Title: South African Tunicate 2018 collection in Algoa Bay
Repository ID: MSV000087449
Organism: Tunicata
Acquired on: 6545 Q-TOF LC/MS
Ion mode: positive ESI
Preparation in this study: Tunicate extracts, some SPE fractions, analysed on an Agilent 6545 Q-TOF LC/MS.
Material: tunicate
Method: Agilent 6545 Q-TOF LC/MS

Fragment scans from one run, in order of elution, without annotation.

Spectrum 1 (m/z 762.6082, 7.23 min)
57.069	5
85.028	4
85.100	3
86.098	6
104.105	6
184.073	72
185.077	7
264.267	5
577.557	12
578.558	4
716.568	100
717.571	59
718.577	16
762.608	66

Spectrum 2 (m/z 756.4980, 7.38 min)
184.073	100
185.076	6
756.497	21

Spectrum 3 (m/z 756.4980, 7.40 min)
184.073	100
185.076	9
700.487	3
756.497	17

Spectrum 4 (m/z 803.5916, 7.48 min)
184.073	100
185.077	11
735.503	7
736.506	5
803.590	43

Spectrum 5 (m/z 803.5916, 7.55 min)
184.074	100
185.076	6
735.504	9
803.591	42

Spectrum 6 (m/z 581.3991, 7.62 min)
55.054	38
81.069	55
93.069	49
97.064	58
105.069	43
107.084	64
119.085	59
121.102	48
133.101	42
159.116	43
171.117	45
207.117	51
283.203	46
581.400	100

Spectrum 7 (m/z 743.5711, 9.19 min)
184.074	100
185.077	6
688.467	3
743.570	16

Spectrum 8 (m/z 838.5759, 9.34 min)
184.073	100
185.077	7
838.575	40

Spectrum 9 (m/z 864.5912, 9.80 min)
184.073	100
185.076	4
864.590	59

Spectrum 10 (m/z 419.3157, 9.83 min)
65.037	19
71.086	5
86.098	33
93.032	91
98.983	12
108.002	29
121.029	65
122.033	18
125.000	12
149.023	100
167.082	19
184.033	11
185.044	12
186.048	23

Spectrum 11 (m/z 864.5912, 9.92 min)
86.097	4
184.073	100
185.075	6
864.591	52

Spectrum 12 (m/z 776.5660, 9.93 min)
146.981	1
149.130	1
184.073	15
496.340	1
717.447	1
720.543	1
776.566	100

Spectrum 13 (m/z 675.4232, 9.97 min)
135.002	3
182.125	2
184.074	15
197.117	4
203.179	1
327.179	2
374.225	2
380.304	1
387.224	1
501.509	1
557.470	2
634.423	2
675.423	100

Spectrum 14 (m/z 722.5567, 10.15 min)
82.063	1
184.073	3
262.252	5
264.261	6
277.278	2
443.318	1
544.507	8
545.507	3
547.536	1
562.516	2
664.455	3
722.554	100

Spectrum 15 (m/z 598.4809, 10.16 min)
73.045	1
282.277	1
283.279	1
302.324	1
547.530	1
580.465	1
582.538	1
598.481	100

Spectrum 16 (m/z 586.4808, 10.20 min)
82.066	21
107.077	14
124.034	7
133.099	36
137.131	32
288.102	20
311.292	22
320.258	9
366.053	13
586.476	100

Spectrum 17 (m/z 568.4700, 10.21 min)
184.058	1
229.196	2
321.265	2
328.323	2
332.252	2
568.470	100

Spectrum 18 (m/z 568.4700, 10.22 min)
108.888	2
293.296	1
335.275	1
339.203	1
388.314	1
524.378	1
551.406	1
568.469	100

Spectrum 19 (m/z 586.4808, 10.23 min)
212.132	2
275.141	1
427.226	1
568.469	1
586.481	100

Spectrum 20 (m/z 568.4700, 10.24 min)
109.100	2
170.104	1
327.156	1
335.279	1
476.364	1
568.470	100

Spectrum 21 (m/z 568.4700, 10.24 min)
106.024	23
125.045	43
134.056	19
210.915	3
278.211	24
311.293	28
318.274	1
568.465	100

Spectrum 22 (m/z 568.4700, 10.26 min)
95.083	32
136.119	96
145.103	3
245.162	25
265.148	100
272.064	58
287.178	60
318.278	47
358.228	6
568.470	70

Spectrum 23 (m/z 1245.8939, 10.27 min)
322.204	4
451.301	3
467.206	2
487.232	4
487.260	1
662.240	1
743.452	1
767.456	2
785.593	3
803.528	2
902.611	2
1010.595	1
1115.652	1
1245.896	100

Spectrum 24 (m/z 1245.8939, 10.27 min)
221.219	5
319.183	4
468.251	3
485.152	3
487.218	3
489.319	5
534.222	7
674.485	3
757.552	4
977.656	12
978.659	8
1134.698	2
1208.799	2
1245.895	100

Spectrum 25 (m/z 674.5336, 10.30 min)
367.182	1
674.533	100

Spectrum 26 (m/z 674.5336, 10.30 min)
184.072	1
261.146	1
304.202	1
337.232	2
387.288	1
418.297	1
421.350	1
561.442	1
631.450	1
657.520	1
674.533	100

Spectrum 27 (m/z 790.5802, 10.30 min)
126.027	4
184.075	2
185.072	1
315.208	1
348.288	1
609.516	2
610.518	2
622.484	1
647.382	1
731.558	1
735.463	1
790.582	100

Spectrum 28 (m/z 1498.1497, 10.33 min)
760.571	100
761.572	42
762.576	11

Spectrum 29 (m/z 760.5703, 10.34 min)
760.571	100

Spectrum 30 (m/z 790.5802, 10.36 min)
184.073	2
223.088	1
352.242	1
609.467	1
746.579	1
760.542	1
790.580	100

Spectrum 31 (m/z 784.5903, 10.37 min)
138.955	1
146.983	1
166.125	2
327.202	3
342.214	2
457.221	1
599.428	2
649.321	2
720.429	3
727.463	5
738.488	1
784.591	100

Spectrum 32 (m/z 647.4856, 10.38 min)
614.486	1
647.486	100

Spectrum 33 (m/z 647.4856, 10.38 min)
101.057	5
192.063	3
259.150	1
290.159	3
319.223	1
321.183	2
343.229	2
349.197	13
350.202	10
366.192	5
393.299	3
510.319	2
527.383	2
647.483	100

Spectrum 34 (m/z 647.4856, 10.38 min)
59.049	99
124.123	4
136.061	100
166.074	70
223.142	62
322.175	32
349.202	13

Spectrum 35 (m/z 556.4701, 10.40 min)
119.084	1
284.296	1
304.262	1
556.470	100

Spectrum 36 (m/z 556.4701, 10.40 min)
120.087	13
131.083	100
145.101	17
165.124	9
187.881	6
245.113	7
257.225	32
260.235	30
292.259	27
304.264	11
473.197	30
480.082	29
540.469	15
556.468	37

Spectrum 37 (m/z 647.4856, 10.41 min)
265.251	2
314.247	4
317.168	4
323.211	2
612.487	5
614.508	4
632.447	3
647.485	100

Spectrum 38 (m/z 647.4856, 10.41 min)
97.065	36
209.114	25
271.167	7
273.163	26
349.202	18
526.364	13
532.407	3
590.148	15
603.458	4
614.504	26
619.500	8
632.508	6
647.484	100

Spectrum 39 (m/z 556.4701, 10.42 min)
131.087	1
260.064	2
289.263	1
393.307	3
556.469	100

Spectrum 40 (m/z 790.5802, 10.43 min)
140.068	1
184.073	1
610.523	1
790.582	100

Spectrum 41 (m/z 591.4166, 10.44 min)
80.026	9
135.119	6
215.143	19
235.093	20
310.194	8
313.273	7
336.241	24
393.273	9
433.289	14
485.346	5
499.356	6
499.404	9
591.414	100

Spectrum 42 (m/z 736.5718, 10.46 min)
184.073	28
259.245	4
290.279	3
297.283	1
346.229	1
383.241	6
427.240	1
453.393	6
476.407	2
511.253	4
569.460	2
680.433	2
736.569	100

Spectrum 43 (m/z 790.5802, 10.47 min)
157.046	1
184.073	2
790.581	100

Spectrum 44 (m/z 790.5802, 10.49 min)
184.072	2
362.301	1
790.582	100

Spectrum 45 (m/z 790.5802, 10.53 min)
184.072	1
362.305	1
594.395	1
790.582	100

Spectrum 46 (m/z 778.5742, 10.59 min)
88.045	1
181.083	1
184.072	4
458.402	1
593.437	1
616.514	2
735.590	1
778.580	100

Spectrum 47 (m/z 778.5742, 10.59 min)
113.023	1
184.073	21
185.069	2
324.281	1
348.287	3
449.281	1
455.245	1
496.324	5
497.332	2
599.521	2
599.544	1
617.528	1
675.461	2
778.582	100

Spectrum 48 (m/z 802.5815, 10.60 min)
112.076	4
113.020	3
150.052	3
184.073	39
210.071	6
502.491	3
622.506	2
644.574	7
703.555	4
802.579	100

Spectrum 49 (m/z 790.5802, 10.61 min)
184.072	2
185.077	1
202.047	2
627.570	1
628.580	1
705.528	1
731.421	1
790.580	100

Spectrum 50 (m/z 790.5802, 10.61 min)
68.994	2
81.068	2
103.055	2
113.019	2
138.087	2
165.088	1
184.073	3
185.040	2
185.080	2
315.159	1
362.301	6
594.392	1
772.557	2
790.581	100

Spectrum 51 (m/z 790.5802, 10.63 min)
71.048	2
184.073	2
185.042	1
198.081	1
287.173	1
362.304	1
363.303	2
549.419	1
551.424	1
594.402	1
731.480	1
733.518	1
790.580	100

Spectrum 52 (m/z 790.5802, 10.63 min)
141.036	2
184.072	4
203.052	2
337.253	1
403.358	2
446.361	1
477.256	1
508.321	1
577.382	1
604.564	1
733.498	1
759.503	2
772.586	1
790.580	100

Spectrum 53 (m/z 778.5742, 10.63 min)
184.073	3
326.179	1
417.257	1
498.324	1
519.403	1
749.538	1
761.592	1
778.581	100

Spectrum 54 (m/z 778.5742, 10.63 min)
109.062	2
126.030	1
184.073	9
299.230	1
323.161	2
326.286	1
348.288	1
495.232	1
496.328	2
598.445	1
599.521	1
616.529	2
677.471	1
778.579	100

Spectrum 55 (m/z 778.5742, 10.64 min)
67.053	9
70.065	7
109.100	30
117.070	18
126.028	8
156.036	14
184.072	31
185.075	10
277.129	8
348.287	9
496.325	15
535.427	11
616.531	26
778.582	100

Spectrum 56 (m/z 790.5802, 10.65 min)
95.010	1
104.105	2
113.020	2
165.071	2
184.074	11
185.040	4
185.077	1
230.248	1
362.298	3
490.267	1
701.510	1
733.503	1
747.600	1
790.580	100

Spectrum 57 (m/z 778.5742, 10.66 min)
121.101	3
143.086	5
170.057	2
184.072	24
338.180	3
496.326	2
520.404	1
633.438	1
633.461	1
732.544	3
747.536	4
747.589	1
778.581	100

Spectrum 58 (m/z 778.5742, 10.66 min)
146.981	3
159.012	6
184.073	27
193.118	3
203.141	2
335.292	2
391.717	2
463.302	2
496.324	6
506.305	3
548.402	3
598.510	4
635.564	2
778.581	100

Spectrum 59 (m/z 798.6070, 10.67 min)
566.185	1
733.491	1
742.457	1
798.607	100

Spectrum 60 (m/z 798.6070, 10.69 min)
86.098	2
97.101	1
357.184	1
413.304	1
527.440	2
601.360	1
674.615	1
739.619	1
798.606	100

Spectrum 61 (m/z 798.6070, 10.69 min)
71.072	4
83.085	6
93.068	4
104.108	6
146.981	10
184.888	9
306.153	7
504.371	4
505.338	6
517.318	6
620.540	5
637.537	4
734.390	3
798.606	100

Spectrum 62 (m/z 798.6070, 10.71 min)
502.327	1
681.409	1
739.458	1
741.436	1
742.448	1
781.096	1
798.606	100

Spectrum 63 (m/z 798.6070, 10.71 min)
83.049	3
86.095	3
146.982	1
160.995	1
179.053	1
513.243	2
530.331	1
543.327	2
595.467	1
617.447	2
618.455	2
618.543	2
619.467	1
798.606	100

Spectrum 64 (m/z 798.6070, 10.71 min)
135.082	5
184.076	6
203.050	14
220.112	5
287.191	5
429.226	11
469.322	6
502.334	5
503.341	5
504.337	7
618.538	9
636.546	11
637.544	5
798.607	100

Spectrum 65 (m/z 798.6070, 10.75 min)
271.133	1
487.109	3
491.251	1
534.409	1
571.431	3
683.348	1
739.457	1
740.498	1
741.444	1
755.554	1
780.599	1
798.606	100

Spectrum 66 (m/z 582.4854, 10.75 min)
73.065	3
85.064	2
147.113	2
186.839	1
189.131	2
207.121	1
215.144	1
259.149	1
321.257	1
329.230	1
461.337	1
548.475	1
554.439	1
582.486	100

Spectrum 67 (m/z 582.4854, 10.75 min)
66.006	58
77.039	58
81.020	41
109.099	87
123.115	54
130.074	49
176.105	88
181.104	30
209.153	49
220.123	43
223.147	54
264.192	62
400.292	61
582.484	100

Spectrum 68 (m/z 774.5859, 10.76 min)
81.069	1
107.086	1
112.013	1
184.072	1
185.042	1
593.453	1
614.570	1
615.574	1
717.439	1
718.444	1
723.639	1
737.719	1
771.414	1
774.586	100

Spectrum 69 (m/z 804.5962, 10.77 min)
136.119	2
153.055	2
184.073	10
185.077	1
288.234	1
334.275	3
374.053	4
555.408	2
644.590	1
804.596	100

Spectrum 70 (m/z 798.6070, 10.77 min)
196.073	1
594.472	1
630.456	1
798.607	100

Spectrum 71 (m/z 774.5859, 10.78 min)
95.012	1
113.018	1
462.292	1
462.396	1
596.556	1
615.572	2
717.438	1
774.587	100

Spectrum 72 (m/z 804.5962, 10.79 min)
81.032	3
153.056	2
184.075	4
287.092	2
318.097	1
334.271	1
449.295	2
538.366	2
747.579	1
761.630	1
769.536	2
804.597	100

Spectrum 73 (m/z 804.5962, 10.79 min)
86.096	13
109.099	2
113.019	3
153.056	5
184.072	44
202.045	2
239.175	4
246.135	2
319.149	2
428.198	5
520.391	4
578.406	4
624.532	2
804.596	100

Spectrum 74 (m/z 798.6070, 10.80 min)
619.536	1
742.559	1
798.606	100

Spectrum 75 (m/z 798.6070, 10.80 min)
120.965	1
146.980	1
203.051	1
221.144	2
277.142	1
338.181	1
517.315	1
517.353	1
546.290	1
597.481	1
619.545	1
638.559	1
780.602	1
798.607	100

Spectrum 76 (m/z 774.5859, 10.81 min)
146.978	1
229.123	1
236.149	1
361.231	1
399.249	1
493.306	1
594.518	1
596.556	1
597.564	1
614.575	3
615.581	2
688.547	1
718.443	1
774.586	100

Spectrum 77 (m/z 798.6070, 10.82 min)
635.467	1
742.449	1
798.607	100

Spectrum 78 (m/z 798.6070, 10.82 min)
171.112	1
203.052	1
488.321	1
617.455	1
618.550	1
619.554	1
637.562	1
798.607	100

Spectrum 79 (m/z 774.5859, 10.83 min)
146.983	1
342.304	1
400.249	1
593.455	1
596.558	4
597.260	1
597.567	3
598.554	1
614.571	6
615.571	2
716.480	1
717.447	1
736.561	2
774.585	100

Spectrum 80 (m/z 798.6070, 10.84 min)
57.071	1
171.113	1
184.071	1
186.043	1
248.061	1
308.262	1
484.284	1
488.322	1
489.328	1
594.343	1
618.545	1
619.539	1
743.509	1
798.608	100

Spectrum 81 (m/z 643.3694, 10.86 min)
119.082	1
219.098	2
331.187	1
347.213	2
407.227	2
408.229	2
449.219	1
462.360	1
528.400	1
531.236	1
543.278	1
587.308	1
599.357	1
643.369	100

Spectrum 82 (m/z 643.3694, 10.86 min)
60.046	3
203.067	17
259.131	6
301.150	16
407.226	65
408.230	16
408.254	5
410.222	2
475.181	3
533.240	4
587.302	22
588.305	6
589.304	5
643.367	100

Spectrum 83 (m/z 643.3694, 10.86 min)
157.101	30
163.005	12
181.967	33
223.007	12
233.045	20
237.990	12
245.086	29
275.091	27
301.150	100
362.119	19
407.227	81
409.228	16
431.152	21
503.893	12

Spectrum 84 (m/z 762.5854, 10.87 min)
138.054	8
153.056	4
184.073	25
255.208	4
257.195	1
396.339	1
602.551	3
603.552	3
609.483	3
647.505	2
704.451	2
731.544	3
762.584	100

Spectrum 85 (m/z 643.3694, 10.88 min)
150.061	1
167.141	1
219.098	1
407.228	3
433.357	1
587.305	1
643.369	100

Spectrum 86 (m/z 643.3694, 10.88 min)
150.063	3
201.070	2
259.129	8
300.118	2
301.151	6
407.228	37
408.229	15
409.227	7
532.243	2
543.280	2
587.306	14
588.307	14
589.309	7
643.370	100

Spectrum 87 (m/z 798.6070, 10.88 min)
798.607	100
798.726	1

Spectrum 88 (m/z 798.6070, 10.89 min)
184.074	1
419.221	1
422.313	1
473.282	1
498.306	1
502.332	1
511.300	1
517.347	1
618.541	1
619.475	1
619.543	1
713.508	1
766.577	1
798.608	100

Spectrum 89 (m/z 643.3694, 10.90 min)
259.130	13
333.291	4
375.304	4
407.226	69
408.228	20
409.228	6
410.231	3
532.247	4
543.282	5
544.285	6
587.306	10
588.309	8
589.309	5
643.369	100

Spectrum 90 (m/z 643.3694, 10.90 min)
57.070	18
69.999	36
71.084	70
111.079	72
203.066	19
218.127	20
259.129	33
274.180	11
301.154	22
347.095	11
407.227	100
432.160	13
460.220	44
501.271	21

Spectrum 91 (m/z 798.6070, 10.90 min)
69.071	1
798.609	100
